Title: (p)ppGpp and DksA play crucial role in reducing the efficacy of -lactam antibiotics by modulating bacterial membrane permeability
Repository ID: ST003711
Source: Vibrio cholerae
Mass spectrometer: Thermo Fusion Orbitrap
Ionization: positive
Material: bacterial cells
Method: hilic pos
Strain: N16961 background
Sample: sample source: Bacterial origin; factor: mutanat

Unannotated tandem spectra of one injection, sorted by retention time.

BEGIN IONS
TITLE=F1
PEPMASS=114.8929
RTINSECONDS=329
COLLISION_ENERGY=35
55.055 31
69.070 100
79.055 88
96.081 43
114.893 27
END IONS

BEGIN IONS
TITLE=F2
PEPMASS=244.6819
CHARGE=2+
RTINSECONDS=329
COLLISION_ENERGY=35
56.050 3
58.066 10
72.081 12
74.097 3
84.081 8
86.097 100
87.100 6
94.930 3
98.097 5
102.092 11
112.113 21
112.896 12
114.128 3
118.586 5
130.123 9
132.602 7
135.081 4
161.097 2
235.177 4
244.683 47
358.240 6
384.255 4
END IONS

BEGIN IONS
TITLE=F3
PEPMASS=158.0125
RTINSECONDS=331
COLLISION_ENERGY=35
55.891 29
58.065 100
106.056 26
END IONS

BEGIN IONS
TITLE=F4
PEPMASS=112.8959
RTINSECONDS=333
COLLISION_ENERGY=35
56.843 38
61.016 33
99.440 32
107.820 33
112.896 100
END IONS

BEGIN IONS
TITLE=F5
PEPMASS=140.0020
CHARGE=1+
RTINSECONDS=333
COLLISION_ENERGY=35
50.918 90
54.266 92
57.477 96
61.301 86
68.396 88
89.579 87
90.570 100
97.825 93
137.367 95
END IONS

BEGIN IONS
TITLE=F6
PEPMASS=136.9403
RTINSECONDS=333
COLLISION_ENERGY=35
64.898 75
68.887 84
81.070 85
119.036 100
125.871 70
END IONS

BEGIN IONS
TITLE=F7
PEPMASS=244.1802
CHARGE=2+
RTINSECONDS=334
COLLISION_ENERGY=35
55.258 5
58.065 8
72.081 9
84.081 11
86.097 69
100.076 52
102.092 11
112.113 19
112.896 62
128.071 10
130.123 9
173.546 19
198.249 5
228.714 5
235.175 6
244.181 100
267.636 5
270.896 5
345.252 5
358.240 5
384.257 5
390.563 5
END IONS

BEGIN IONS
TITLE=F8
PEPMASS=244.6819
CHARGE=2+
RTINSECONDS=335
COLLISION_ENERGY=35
57.855 8
58.065 12
72.081 10
76.640 8
80.622 8
84.081 12
85.289 8
86.097 99
94.930 12
100.076 79
101.079 10
102.092 12
112.112 27
112.896 100
128.071 15
130.123 16
171.396 8
175.699 8
208.733 8
244.683 60
247.678 9
329.509 8
END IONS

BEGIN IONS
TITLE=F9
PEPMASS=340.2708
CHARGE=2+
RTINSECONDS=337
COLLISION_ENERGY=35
56.181 12
58.194 9
59.395 9
59.451 9
85.076 30
96.041 9
96.081 14
100.076 29
112.896 34
114.092 35
114.894 49
116.891 12
184.145 100
228.161 11
293.022 11
322.249 16
648.576 11
END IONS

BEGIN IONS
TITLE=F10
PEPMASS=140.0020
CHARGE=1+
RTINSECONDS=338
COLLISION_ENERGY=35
59.027 84
69.034 100
74.965 71
93.962 85
END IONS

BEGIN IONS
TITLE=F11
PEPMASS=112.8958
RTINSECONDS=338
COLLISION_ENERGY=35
111.058 54
112.896 100
END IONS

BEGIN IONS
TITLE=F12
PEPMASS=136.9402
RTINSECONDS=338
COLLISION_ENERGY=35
51.687 84
67.457 83
72.625 86
79.591 85
95.244 90
105.528 95
105.960 100
106.389 80
END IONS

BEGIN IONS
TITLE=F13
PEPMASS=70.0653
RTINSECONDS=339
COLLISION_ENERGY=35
57.002 18
58.404 16
63.298 16
70.066 100
END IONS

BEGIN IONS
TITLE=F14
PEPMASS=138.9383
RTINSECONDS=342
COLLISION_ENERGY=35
59.550 58
62.148 45
63.610 51
64.492 49
69.034 100
76.680 51
109.212 55
125.605 47
END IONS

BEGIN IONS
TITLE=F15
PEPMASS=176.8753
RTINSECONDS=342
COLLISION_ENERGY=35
74.925 23
96.006 22
118.087 37
176.876 100
END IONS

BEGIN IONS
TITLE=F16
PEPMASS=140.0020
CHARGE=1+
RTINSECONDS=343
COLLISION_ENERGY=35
56.853 64
62.930 77
64.835 73
66.487 63
75.235 67
78.597 67
98.976 100
106.322 63
130.249 75
END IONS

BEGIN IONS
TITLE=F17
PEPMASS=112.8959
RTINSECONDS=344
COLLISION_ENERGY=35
49.999 37
63.076 37
75.062 41
89.931 40
112.896 100
END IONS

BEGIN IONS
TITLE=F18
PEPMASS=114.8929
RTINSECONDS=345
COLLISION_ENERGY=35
55.018 41
55.054 38
68.050 26
69.070 70
79.055 100
96.081 49
END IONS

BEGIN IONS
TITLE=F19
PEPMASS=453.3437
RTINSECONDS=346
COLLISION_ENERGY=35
66.939 9
112.896 17
114.092 20
147.869 8
177.861 7
178.028 7
228.161 10
271.252 9
285.911 7
453.345 100
END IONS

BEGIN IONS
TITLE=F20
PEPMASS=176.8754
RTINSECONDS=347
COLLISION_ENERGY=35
58.052 23
97.891 22
118.086 43
176.876 100
END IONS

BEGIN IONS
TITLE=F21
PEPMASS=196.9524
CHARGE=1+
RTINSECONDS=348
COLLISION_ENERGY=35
54.064 91
57.081 100
169.155 96
184.914 97
END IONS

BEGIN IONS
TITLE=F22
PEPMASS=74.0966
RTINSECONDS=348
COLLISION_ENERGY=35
55.946 20
74.097 100
END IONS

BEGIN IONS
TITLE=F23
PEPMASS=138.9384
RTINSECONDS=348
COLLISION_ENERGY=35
69.034 100
78.042 46
94.930 53
103.106 43
104.987 44
121.040 56
END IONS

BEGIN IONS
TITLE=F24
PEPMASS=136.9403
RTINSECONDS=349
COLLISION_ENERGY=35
67.974 85
70.009 71
70.984 71
81.070 100
96.996 69
END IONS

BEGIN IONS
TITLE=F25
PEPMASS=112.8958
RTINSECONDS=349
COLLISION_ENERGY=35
65.631 40
74.716 41
95.201 42
97.346 48
112.896 100
END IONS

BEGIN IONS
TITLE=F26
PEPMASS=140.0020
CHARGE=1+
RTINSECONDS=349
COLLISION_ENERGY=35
55.190 91
64.493 82
69.658 95
76.158 93
81.045 92
120.851 96
123.007 100
END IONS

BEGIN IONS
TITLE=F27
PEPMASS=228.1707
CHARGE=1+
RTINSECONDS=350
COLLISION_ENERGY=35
84.045 39
100.076 72
112.896 85
124.040 44
140.841 45
149.971 50
149.978 70
149.993 67
150.001 54
228.171 100
END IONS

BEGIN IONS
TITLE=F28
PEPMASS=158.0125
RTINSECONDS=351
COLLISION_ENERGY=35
58.065 100
98.083 60
END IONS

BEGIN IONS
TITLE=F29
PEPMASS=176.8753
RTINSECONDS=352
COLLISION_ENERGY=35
50.980 24
98.120 32
114.062 28
118.086 43
140.028 33
176.876 100
END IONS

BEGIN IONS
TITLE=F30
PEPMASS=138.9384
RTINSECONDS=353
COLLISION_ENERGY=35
69.034 100
78.921 33
84.098 36
93.045 46
120.080 36
121.040 53
133.017 39
END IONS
